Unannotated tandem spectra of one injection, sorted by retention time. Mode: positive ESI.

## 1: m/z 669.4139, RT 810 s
191.069 3
205.087 41
206.090 5
219.105 3
317.212 100
318.214 23
318.312 2
319.219 2
335.222 39
336.222 10

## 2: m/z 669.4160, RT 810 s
161.097 2
191.072 5
205.087 43
206.087 6
219.099 3
317.212 100
318.216 19
319.215 2
335.223 46
336.225 10

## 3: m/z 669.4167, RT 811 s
161.095 2
191.073 5
205.086 42
206.089 6
219.101 5
317.212 100
318.214 22
319.212 3
335.222 50
336.223 10

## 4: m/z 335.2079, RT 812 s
133.065 6
161.097 51
162.100 5
165.054 5
177.054 6
187.075 20
191.069 21
205.086 100
206.092 12
219.104 11

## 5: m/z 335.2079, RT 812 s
133.065 5
147.079 6
159.080 5
161.096 39
175.111 5
187.077 16
191.071 22
205.086 100
206.092 11
219.103 12

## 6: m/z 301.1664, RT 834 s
143.087 22
155.085 100
157.100 17
169.099 63
183.118 53
185.093 30
197.132 51
199.147 67
225.127 23
243.143 34

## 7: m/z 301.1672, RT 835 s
143.085 36
155.085 100
157.097 18
169.101 32
183.117 45
185.094 20
197.132 45
199.149 42
225.132 37
243.143 19

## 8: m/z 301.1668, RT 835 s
141.070 23
143.086 28
155.085 100
169.100 28
183.117 64
185.099 20
197.133 44
199.148 47
225.126 29
243.138 23

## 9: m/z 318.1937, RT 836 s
143.086 100
155.086 84
183.118 55
187.074 51
197.133 58
199.150 47
225.124 42
239.186 26
243.139 26
283.168 29

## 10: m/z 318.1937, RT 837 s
128.059 25
143.086 100
155.087 79
183.119 46
187.076 42
197.130 61
199.146 50
239.177 30
243.139 34
283.171 48

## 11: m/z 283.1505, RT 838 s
129.070 22
141.070 27
143.083 33
155.085 100
157.101 25
183.114 32
185.093 22
197.133 19
199.146 24
225.126 20

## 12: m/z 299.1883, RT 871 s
131.086 70
143.085 96
145.100 30
175.075 68
187.075 59
189.089 30
201.096 33
215.109 43
225.128 60
243.141 100

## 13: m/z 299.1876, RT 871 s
131.087 54
143.086 88
145.102 34
157.101 43
175.077 67
187.076 64
201.089 58
215.111 46
225.129 97
243.137 100

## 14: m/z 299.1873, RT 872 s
131.085 58
143.086 100
145.100 26
175.077 58
187.078 36
201.092 37
203.111 26
215.108 31
225.129 52
243.137 76

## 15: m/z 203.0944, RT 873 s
91.053 25
105.069 22
115.053 29
117.070 100
118.076 14
130.077 8
131.084 13
133.102 8
142.075 10
143.081 10

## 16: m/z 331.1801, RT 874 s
129.070 15
143.086 13
145.099 13
159.117 13
161.060 15
187.070 14
189.094 19
203.106 100
204.116 17
215.108 33

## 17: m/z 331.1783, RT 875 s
109.104 10
117.072 14
143.087 12
161.063 26
171.112 24
175.078 17
189.091 28
203.107 100
204.124 12
215.106 34

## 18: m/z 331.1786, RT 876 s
117.070 12
129.069 12
143.090 14
161.058 13
171.117 20
175.074 14
189.094 17
203.107 100
204.116 15
215.106 24

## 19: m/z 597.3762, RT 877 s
109.101 18
151.152 24
173.093 24
175.075 19
187.076 20
189.092 88
561.371 100
562.372 36
579.375 23
580.384 21

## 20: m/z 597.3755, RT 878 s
95.086 24
151.152 18
173.095 31
175.076 15
189.091 94
197.095 24
229.128 16
561.370 100
562.378 47
579.387 34

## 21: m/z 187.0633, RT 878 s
91.054 21
115.055 25
117.069 24
128.063 100
129.063 15
141.069 11
143.088 26
145.097 5
155.063 13
169.074 13

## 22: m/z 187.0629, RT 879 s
91.052 22
105.071 15
115.050 19
117.067 14
128.063 100
129.068 11
141.070 15
142.082 11
143.085 19
169.068 9

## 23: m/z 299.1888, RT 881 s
69.070 34
129.070 29
131.086 69
143.086 100
145.101 31
175.076 78
187.075 51
201.091 41
215.105 37
243.139 33

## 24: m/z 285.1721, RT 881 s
95.085 35
131.086 55
143.086 30
145.063 80
145.101 100
147.084 56
159.080 53
172.085 57
173.102 39
176.087 31

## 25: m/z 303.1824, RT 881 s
131.089 5
143.084 3
145.099 5
157.097 4
159.081 3
172.087 4
173.131 5
241.200 3
285.186 100
286.189 26

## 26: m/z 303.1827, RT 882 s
145.066 4
145.103 6
147.085 2
171.120 2
173.093 4
185.133 3
199.143 3
285.186 100
286.191 24
287.198 3

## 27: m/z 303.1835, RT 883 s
131.084 3
145.065 2
145.103 6
157.102 2
159.082 3
173.097 3
241.188 2
285.187 100
285.286 2
286.187 25

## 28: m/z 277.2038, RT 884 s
69.070 13
79.055 44
81.069 22
91.056 16
93.071 100
95.085 29
107.085 44
109.101 18
121.100 39
135.113 19

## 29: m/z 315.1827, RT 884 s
91.054 10
117.070 30
131.086 16
143.085 20
145.101 83
146.112 9
171.079 21
175.073 26
189.090 100
190.092 19

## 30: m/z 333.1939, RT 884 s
117.070 7
131.085 5
145.102 30
146.104 5
171.080 4
175.078 15
187.069 4
189.092 100
190.096 16
203.106 17

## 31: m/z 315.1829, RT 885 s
117.070 20
131.085 14
143.084 11
145.101 100
146.107 10
171.085 13
175.077 17
189.091 75
190.095 16
203.104 8

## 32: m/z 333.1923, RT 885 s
117.069 8
131.085 5
145.100 35
146.110 5
159.113 4
175.078 14
189.092 100
190.097 10
203.109 12
204.107 4

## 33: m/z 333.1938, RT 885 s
131.087 6
143.088 3
145.103 27
146.107 5
161.064 4
171.077 3
175.078 16
189.092 100
190.097 11
203.113 13

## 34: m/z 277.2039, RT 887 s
67.055 17
79.053 73
81.069 23
91.053 27
93.070 100
95.085 16
107.087 23
121.101 35
135.116 22
149.135 13

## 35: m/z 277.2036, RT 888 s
67.054 17
69.070 19
79.054 59
81.070 22
91.055 25
93.070 100
95.086 25
107.086 40
121.100 29
135.121 13

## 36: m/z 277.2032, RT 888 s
67.055 30
79.053 100
81.070 24
91.055 34
93.070 100
95.086 20
107.086 50
119.086 17
121.100 31
135.117 33

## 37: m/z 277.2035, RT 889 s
67.055 17
79.054 66
81.069 29
91.055 16
93.070 100
95.086 22
105.069 17
107.086 53
121.103 24
135.116 24

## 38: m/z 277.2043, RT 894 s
69.069 15
79.054 77
81.069 41
91.055 35
93.070 100
95.087 29
105.072 20
107.085 48
109.102 14
121.101 32

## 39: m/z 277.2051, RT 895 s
67.055 16
79.055 70
81.070 19
91.054 19
93.070 100
95.088 13
105.068 14
107.085 29
121.106 18
135.119 18

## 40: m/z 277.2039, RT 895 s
67.055 9
79.054 57
81.069 31
91.055 20
93.070 100
95.087 12
105.072 10
107.085 40
121.102 27
135.116 22

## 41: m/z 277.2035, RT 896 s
67.053 19
77.038 19
79.054 74
81.069 22
91.056 30
93.070 100
105.070 20
107.086 38
121.099 28
135.118 15

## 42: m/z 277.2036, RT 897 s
67.054 26
79.054 85
81.069 30
91.055 25
93.071 100
95.088 21
105.067 17
107.086 36
121.100 41
135.116 30

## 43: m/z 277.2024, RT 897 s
67.055 12
79.054 70
81.069 27
91.055 20
93.070 100
95.087 15
107.085 43
121.102 20
135.117 28
149.128 13

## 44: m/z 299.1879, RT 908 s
131.086 52
143.085 74
145.101 31
175.077 53
187.074 55
189.091 42
201.093 34
215.105 40
225.128 75
243.138 100

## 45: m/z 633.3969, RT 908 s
175.076 66
187.076 46
189.093 84
203.108 44
215.105 18
243.138 100
244.142 13
299.200 96
300.206 18
561.374 17

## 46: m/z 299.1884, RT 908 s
129.069 29
131.085 55
143.085 71
157.101 29
175.077 57
187.075 56
201.091 41
215.106 34
225.127 75
243.138 100

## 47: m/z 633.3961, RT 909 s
175.075 89
187.076 52
189.092 93
190.094 13
203.107 56
215.106 15
243.140 97
244.141 20
299.201 100
300.208 21

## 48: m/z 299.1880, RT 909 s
129.071 35
131.086 50
143.087 78
157.100 35
175.076 68
187.076 64
201.094 38
215.108 39
225.128 79
243.139 100

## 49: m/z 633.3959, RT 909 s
175.076 68
187.075 52
189.092 79
203.107 47
215.108 13
243.140 100
244.142 16
299.201 97
300.207 19
561.375 13

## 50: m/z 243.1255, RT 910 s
128.063 22
129.068 35
142.077 25
143.086 90
155.086 39
157.104 58
187.078 39
197.133 26
201.093 33
225.128 100

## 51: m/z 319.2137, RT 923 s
117.071 12
131.086 9
145.102 62
146.106 7
171.081 7
173.095 8
175.075 16
189.091 100
190.096 12
203.107 12

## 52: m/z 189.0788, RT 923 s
91.054 100
105.070 56
115.055 50
117.071 98
128.061 43
129.069 24
130.079 43
143.089 21
145.099 42
171.087 22

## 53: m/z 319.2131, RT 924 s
105.069 5
117.070 12
131.086 8
145.102 60
146.105 8
171.081 5
175.075 15
189.091 100
190.095 14
203.106 11

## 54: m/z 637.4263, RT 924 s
145.102 2
175.076 3
189.091 45
190.094 6
203.108 4
301.216 100
302.220 22
303.223 2
319.226 33
320.230 8

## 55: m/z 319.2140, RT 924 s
117.071 11
131.086 7
145.102 63
146.104 6
171.081 5
173.097 5
175.075 13
189.091 100
190.095 13
203.106 10

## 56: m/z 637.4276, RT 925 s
145.101 2
175.076 3
189.091 47
190.095 5
203.108 4
301.216 100
302.220 21
303.221 2
319.227 34
320.230 7

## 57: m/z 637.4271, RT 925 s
145.100 2
175.076 3
189.091 48
190.094 6
203.107 4
301.216 100
302.220 22
303.223 2
319.227 35
320.231 7

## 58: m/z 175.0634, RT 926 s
91.054 100
92.060 8
105.073 8
115.055 9
116.063 12
128.060 16
129.069 13
130.073 8
131.084 20
157.068 12

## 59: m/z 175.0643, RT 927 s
91.054 100
103.054 3
105.071 5
115.051 15
116.062 14
117.068 5
128.061 7
129.070 11
131.087 27
157.065 8

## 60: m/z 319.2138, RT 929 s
117.069 10
131.086 7
145.101 55
146.104 6
161.061 4
171.081 5
175.075 12
189.091 100
190.095 11
203.107 9

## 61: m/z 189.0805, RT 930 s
91.054 96
105.070 57
115.054 35
116.062 22
117.070 100
128.062 39
129.069 30
130.077 42
143.086 21
145.101 38

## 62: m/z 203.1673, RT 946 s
69.070 43
81.070 59
93.070 95
95.086 75
105.070 45
107.085 100
109.101 70
121.102 53
135.117 41
149.132 36

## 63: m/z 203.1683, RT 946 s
67.055 37
69.071 40
81.070 71
93.070 95
95.086 69
105.070 48
107.086 100
109.102 64
121.101 57
135.116 37

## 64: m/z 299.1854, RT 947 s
91.056 15
105.069 12
117.072 19
131.087 15
145.102 100
159.077 9
171.079 18
172.091 11
175.073 12
189.095 42

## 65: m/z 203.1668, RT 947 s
67.054 43
69.070 59
81.070 72
91.054 49
93.070 92
95.085 93
105.070 62
107.086 100
109.102 65
121.101 70

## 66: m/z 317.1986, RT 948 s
117.073 12
131.087 9
143.085 11
145.101 71
161.065 10
171.112 13
175.071 14
189.089 100
199.148 8
299.202 17

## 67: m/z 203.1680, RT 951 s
81.069 78
91.055 42
93.070 69
95.087 57
105.070 100
107.085 76
109.102 63
119.086 59
121.102 50
147.116 47

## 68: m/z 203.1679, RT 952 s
81.070 41
91.056 37
93.070 47
95.086 45
105.071 100
107.086 45
109.102 41
119.086 46
133.101 39
147.117 43

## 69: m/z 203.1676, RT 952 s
81.070 42
91.055 42
93.070 44
95.086 52
105.070 100
107.086 32
109.101 32
119.085 61
133.102 44
147.117 59

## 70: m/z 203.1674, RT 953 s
81.070 30
91.055 41
93.071 25
95.086 33
105.071 100
107.086 22
109.102 21
119.086 56
133.102 38
147.117 57

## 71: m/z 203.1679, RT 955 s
79.054 17
81.070 26
91.055 40
93.070 20
95.086 25
105.070 100
109.102 17
119.086 53
133.102 39
147.117 51

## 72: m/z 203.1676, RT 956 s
67.054 16
81.070 22
91.055 36
93.070 18
95.086 24
105.070 100
109.101 14
119.086 50
133.101 39
147.117 49

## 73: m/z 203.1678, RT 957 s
67.055 17
81.070 25
91.055 37
93.070 18
95.085 25
105.070 100
109.101 16
119.086 50
133.102 40
147.117 50

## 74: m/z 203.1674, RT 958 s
67.054 16
81.070 24
91.055 35
93.070 18
95.086 26
105.070 100
109.102 17
119.086 51
133.101 42
147.117 49

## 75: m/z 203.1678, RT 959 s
81.070 25
91.055 39
93.070 19
95.086 26
105.070 100
107.085 17
109.101 17
119.085 49
133.101 45
147.117 54

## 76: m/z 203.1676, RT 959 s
79.054 16
81.070 22
91.055 37
93.070 17
95.086 24
105.070 100
109.102 15
119.086 47
133.102 38
147.117 50

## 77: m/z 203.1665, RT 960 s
67.055 17
81.070 24
91.055 35
93.070 17
95.086 26
105.070 100
109.101 17
119.086 50
133.101 38
147.117 48

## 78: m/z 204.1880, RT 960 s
79.055 16
81.070 23
91.055 38
93.070 18
95.086 23
105.070 100
109.101 16
119.086 50
133.101 43
147.117 49

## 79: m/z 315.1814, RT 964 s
117.068 29
143.087 33
145.066 17
145.099 21
159.078 28
159.115 21
171.081 15
171.116 50
173.096 31
187.112 100

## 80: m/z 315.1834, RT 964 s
117.071 24
129.067 22
143.086 37
145.098 33
159.115 21
171.118 34
173.096 38
187.112 100
188.116 22
199.110 21

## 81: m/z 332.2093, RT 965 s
117.070 8
143.087 9
145.102 9
159.080 12
171.117 21
173.098 24
185.124 8
187.112 100
188.117 14
199.113 10

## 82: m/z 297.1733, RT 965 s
117.069 75
129.070 61
131.087 40
143.087 85
145.065 48
145.102 100
159.117 33
171.117 39
173.097 38
187.111 44

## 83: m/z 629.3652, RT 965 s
171.120 3
173.091 2
187.112 31
188.114 4
297.187 100
298.190 20
299.186 3
315.195 41
316.198 11
317.202 3

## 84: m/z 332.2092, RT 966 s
117.071 8
129.072 7
145.064 10
159.081 9
159.118 9
171.116 29
173.098 16
187.112 100
188.118 16
199.112 13

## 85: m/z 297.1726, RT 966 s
117.070 90
129.069 45
131.087 31
143.086 100
145.063 33
145.101 83
159.119 29
171.117 34
173.096 38
187.112 38

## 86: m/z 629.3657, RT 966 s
171.114 3
173.094 2
187.112 31
188.113 3
297.185 100
298.186 20
299.191 2
315.195 47
316.197 9
317.202 2

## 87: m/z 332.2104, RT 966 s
143.085 11
159.080 11
159.116 6
171.118 26
173.096 16
185.099 5
187.112 100
188.113 14
199.111 12
297.183 7

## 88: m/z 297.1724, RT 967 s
117.070 70
129.071 54
131.088 37
143.086 100
145.067 31
145.101 75
159.116 27
171.117 39
173.096 34
187.112 36

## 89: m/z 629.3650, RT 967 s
171.113 2
173.097 3
187.112 41
187.176 2
188.118 4
297.185 100
298.188 28
299.193 3
315.196 52
316.196 7

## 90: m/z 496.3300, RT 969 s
104.106 41
184.073 100
313.283 5

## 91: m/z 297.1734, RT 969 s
117.071 98
129.070 80
131.086 31
143.084 100
145.065 56
145.101 72
159.119 33
171.116 32
173.095 34
187.111 40

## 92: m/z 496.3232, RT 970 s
86.095 7
104.106 78
105.112 6
163.038 6
184.073 100
203.178 5
258.110 7
313.272 5

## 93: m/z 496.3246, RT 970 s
86.096 10
104.108 55
157.111 6
184.075 100
205.088 6
478.324 16
478.382 5

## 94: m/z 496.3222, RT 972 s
86.097 8
98.994 5
104.107 70
184.075 100
185.080 12
356.232 5
478.334 4

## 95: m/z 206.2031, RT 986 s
67.054 33
69.070 16
79.054 18
81.070 48
93.071 46
95.086 100
107.086 35
109.102 34
121.102 21
123.117 20

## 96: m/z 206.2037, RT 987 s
67.055 33
69.070 17
79.055 22
81.070 45
93.071 41
95.086 100
107.086 38
109.101 35
121.101 18
123.118 19

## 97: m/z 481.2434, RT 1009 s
91.054 5
93.064 3
119.050 8
121.104 4
147.044 100
148.047 16
165.050 4
173.137 3
205.089 11

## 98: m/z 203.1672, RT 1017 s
67.054 15
79.055 34
81.070 57
91.055 18
93.070 88
95.085 38
105.070 28
107.086 34
119.085 20
121.101 100

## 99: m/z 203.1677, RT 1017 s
79.053 42
81.070 78
91.055 37
93.070 100
95.085 44
105.071 71
107.086 41
109.102 32
119.086 33
121.102 88

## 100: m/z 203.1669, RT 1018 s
67.055 27
79.054 40
81.070 72
91.055 32
93.070 70
95.085 44
105.071 62
107.086 40
119.087 42
121.101 100

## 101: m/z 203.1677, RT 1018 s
81.070 74
91.055 37
93.071 100
95.085 59
105.069 65
107.086 45
109.104 31
119.085 49
121.101 95
147.119 37

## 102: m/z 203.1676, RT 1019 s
81.070 71
91.054 36
93.071 87
95.086 81
105.070 100
107.086 39
109.101 42
119.085 59
121.103 64
147.118 33

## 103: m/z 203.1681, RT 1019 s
81.070 60
91.054 43
93.070 76
95.086 90
105.070 100
107.086 42
109.101 49
119.087 61
121.101 40
147.117 52

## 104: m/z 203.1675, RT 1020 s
67.054 32
81.070 52
91.056 36
93.069 54
95.086 69
105.069 100
107.085 51
109.101 41
119.086 54
147.116 44

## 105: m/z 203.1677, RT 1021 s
81.070 64
91.054 43
93.070 47
95.086 83
105.071 100
107.085 54
109.101 56
119.086 71
121.101 40
147.117 68

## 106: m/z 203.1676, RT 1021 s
81.069 62
91.055 49
93.070 58
95.086 85
105.070 100
107.085 56
109.101 55
119.085 70
121.100 34
147.117 51

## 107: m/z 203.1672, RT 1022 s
81.070 49
91.054 39
93.070 58
95.085 79
105.070 100
107.085 49
109.102 44
119.085 76
121.102 39
147.117 55

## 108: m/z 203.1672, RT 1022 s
81.070 71
91.055 49
93.071 65
95.086 94
105.070 100
107.085 57
109.102 49
119.086 71
133.101 43
147.119 58

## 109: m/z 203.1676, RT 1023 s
67.055 43
81.070 67
91.055 54
93.070 65
95.085 85
105.071 100
107.086 49
109.101 56
119.086 76
147.117 66

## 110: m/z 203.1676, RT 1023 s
81.070 58
91.054 54
93.070 75
95.086 76
105.070 100
107.085 64
109.102 53
119.086 79
121.100 48
147.117 66

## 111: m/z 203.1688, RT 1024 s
81.070 56
91.055 38
93.070 56
95.087 76
105.070 100
107.087 52
109.101 47
119.087 71
121.101 35
147.118 51

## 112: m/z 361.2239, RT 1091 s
145.102 12
171.114 10
175.073 11
189.092 100
190.093 13
199.146 9
203.116 11
213.162 10
227.183 11
283.212 12

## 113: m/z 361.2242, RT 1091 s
145.099 11
171.117 8
175.078 13
189.090 100
190.096 16
199.146 10
203.106 12
213.158 10
241.200 9
283.205 13

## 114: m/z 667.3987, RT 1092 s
203.071 11
275.128 11
297.188 7
301.215 24
313.180 18
319.211 10
331.189 100
332.192 24
349.202 30
350.200 11

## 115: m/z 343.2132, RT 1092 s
117.069 15
143.090 12
145.103 51
157.104 14
171.083 14
171.113 13
175.074 13
185.128 12
189.090 100
190.094 17

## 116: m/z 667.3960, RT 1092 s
189.050 6
275.128 7
301.217 18
313.183 17
315.196 6
319.232 10
331.191 100
332.191 23
349.203 36
350.204 10

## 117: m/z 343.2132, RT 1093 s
143.085 10
145.101 36
171.081 11
171.116 12
175.075 12
185.131 11
189.092 100
190.095 12
199.147 11
203.106 12

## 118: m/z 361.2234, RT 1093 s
145.102 13
175.075 11
185.132 7
189.091 100
190.094 16
199.146 7
203.109 11
213.163 11
241.194 9
283.205 13

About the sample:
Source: Eremophila biserrata
Acquired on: micrOTOF-Q II
Phylogenetic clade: h14
Material: leaf extract
Setting: eremean
Data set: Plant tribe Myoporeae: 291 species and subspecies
